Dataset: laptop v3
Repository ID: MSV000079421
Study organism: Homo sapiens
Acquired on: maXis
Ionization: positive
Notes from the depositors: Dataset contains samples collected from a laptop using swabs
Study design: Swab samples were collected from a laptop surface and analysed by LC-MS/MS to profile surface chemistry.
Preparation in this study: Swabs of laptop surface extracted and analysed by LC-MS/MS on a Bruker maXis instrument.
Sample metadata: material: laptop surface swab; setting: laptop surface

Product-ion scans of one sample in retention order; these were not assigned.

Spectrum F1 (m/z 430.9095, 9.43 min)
90.9769 99 / 158.9631 469 / 226.9520 999 / 227.0583 89 / 227.9491 146 / 311.2889 89 / 325.1113 93 / 365.1443 285 / 366.1344 171 / 428.3347 101

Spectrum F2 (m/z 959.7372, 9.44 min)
158.9668 176 / 226.9489 210 / 265.9696 142 / 362.9217 213 / 620.4646 126 / 955.6971 183 / 957.6315 151 / 957.6995 269 / 957.7294 169 / 959.7400 999

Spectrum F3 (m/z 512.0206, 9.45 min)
158.9684 164 / 175.9648 168 / 189.0508 194 / 195.0415 198 / 226.9521 168 / 256.2443 187 / 407.9122 187 / 427.2779 202 / 456.8198 191 / 512.0231 999

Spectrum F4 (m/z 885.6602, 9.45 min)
158.9673 235 / 226.9508 406 / 243.9401 260 / 362.9213 296 / 566.8917 217 / 629.4000 250 / 882.1949 189 / 882.6526 504 / 883.6770 999 / 885.6567 996

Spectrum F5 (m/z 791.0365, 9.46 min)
158.9633 62 / 226.9537 85 / 430.9238 73 / 756.5267 999 / 757.0311 780 / 757.5312 334 / 758.0411 131 / 758.5422 107 / 788.5783 93 / 789.0901 71

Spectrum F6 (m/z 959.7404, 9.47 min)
158.9641 448 / 193.0886 149 / 226.9513 346 / 265.9602 243 / 312.2442 149 / 422.9443 162 / 430.9121 192 / 956.5964 178 / 957.7237 154 / 959.7361 999

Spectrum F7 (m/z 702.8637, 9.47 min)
158.9650 509 / 226.9530 999 / 227.9853 126 / 253.0427 128 / 265.9666 243 / 430.9246 159 / 553.9928 133 / 669.9353 131 / 700.4817 133 / 700.8204 133

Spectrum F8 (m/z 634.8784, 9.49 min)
158.9644 302 / 158.9930 56 / 226.9515 999 / 294.9353 84 / 362.9225 127 / 430.9140 110 / 566.8928 71 / 569.2972 52 / 631.4567 65 / 632.4774 65

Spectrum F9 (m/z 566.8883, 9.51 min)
131.0853 129 / 145.0271 151 / 158.9632 436 / 226.9516 999 / 227.9849 132 / 281.3035 140 / 290.9568 173 / 310.3148 211 / 362.9232 211 / 369.2121 135

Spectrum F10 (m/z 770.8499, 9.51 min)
158.9647 486 / 226.9538 999 / 228.9579 149 / 262.2513 291 / 271.1676 100 / 294.9446 137 / 362.9237 229 / 485.2816 100 / 590.5553 105 / 747.5313 105

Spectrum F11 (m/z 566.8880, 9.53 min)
63.0922 103 / 90.9739 124 / 155.0117 103 / 158.9668 439 / 226.9528 999 / 227.9586 141 / 228.9649 118 / 245.1525 109 / 283.2825 246 / 564.3925 113

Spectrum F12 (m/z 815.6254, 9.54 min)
200.9478 218 / 226.9458 373 / 256.9607 151 / 362.9244 259 / 430.9069 197 / 812.0677 186 / 812.5623 312 / 813.0605 154 / 813.6364 426 / 815.6265 999

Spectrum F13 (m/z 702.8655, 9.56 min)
101.0606 94 / 158.9643 576 / 216.9226 89 / 226.9517 999 / 227.9543 143 / 294.9377 175 / 362.9252 371 / 364.9708 94 / 430.9139 121 / 497.7711 93

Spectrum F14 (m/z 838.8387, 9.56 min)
155.8666 59 / 158.9632 277 / 226.9504 999 / 249.1439 58 / 294.9382 83 / 362.9260 369 / 430.9130 195 / 566.8961 71 / 634.8882 72 / 698.4500 58

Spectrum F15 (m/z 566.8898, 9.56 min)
90.9727 102 / 158.9630 443 / 165.0137 91 / 226.9491 999 / 227.9584 96 / 232.1526 105 / 363.1003 98 / 385.2499 125 / 430.9463 105 / 564.6085 93

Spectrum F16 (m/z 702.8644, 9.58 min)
158.9638 576 / 226.9531 999 / 227.9592 91 / 265.9646 67 / 294.9397 63 / 362.9250 143 / 365.1311 56 / 430.9121 65 / 430.9656 62 / 566.8853 58

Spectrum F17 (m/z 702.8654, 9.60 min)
90.9747 53 / 158.9638 434 / 159.9661 51 / 226.9518 999 / 227.9559 64 / 294.9392 73 / 362.9250 145 / 430.9135 77

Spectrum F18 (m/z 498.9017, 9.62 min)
70.9183 89 / 90.9708 89 / 90.9879 118 / 156.8786 138 / 158.9628 999 / 159.9923 95 / 162.9359 142 / 199.0995 101 / 226.9497 898 / 362.9147 91

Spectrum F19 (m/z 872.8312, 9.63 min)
158.9633 504 / 226.9529 999 / 362.9258 463 / 430.9185 411 / 498.8978 147 / 566.8922 165 / 634.8798 155 / 702.8616 142 / 770.8460 152 / 838.8330 129

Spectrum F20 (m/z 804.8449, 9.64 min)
158.9614 260 / 226.9521 999 / 362.9249 380 / 430.9120 446 / 498.8975 222 / 566.8877 192 / 567.8909 78 / 634.8748 117 / 702.8595 213 / 802.5840 92

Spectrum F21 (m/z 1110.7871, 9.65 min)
226.9526 999 / 362.9250 413 / 430.9093 839 / 498.8985 203 / 566.8855 346 / 702.8524 407 / 770.8484 290 / 838.8363 446 / 906.8345 313 / 974.8096 230

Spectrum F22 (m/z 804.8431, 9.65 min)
158.9628 273 / 226.9508 999 / 362.9256 427 / 363.9279 157 / 430.9110 525 / 498.8961 311 / 566.8823 271 / 634.8705 153 / 702.8574 165 / 770.8423 149

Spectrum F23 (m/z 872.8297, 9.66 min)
158.9652 235 / 226.9510 999 / 294.9350 150 / 362.9240 346 / 430.9129 645 / 498.8977 149 / 566.8910 168 / 634.8749 157 / 702.8693 184 / 838.8312 108

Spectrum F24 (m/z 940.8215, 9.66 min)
158.9635 292 / 226.9502 999 / 362.9238 329 / 430.9148 455 / 498.8983 227 / 500.8998 113 / 566.8826 177 / 634.8692 248 / 702.8723 232 / 771.8604 141

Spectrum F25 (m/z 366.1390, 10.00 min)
56.0578 329 / 105.9992 253 / 110.0937 258 / 153.0492 274 / 210.0197 274 / 252.0651 263 / 282.8357 313 / 324.1033 280 / 347.3417 269 / 366.1382 999
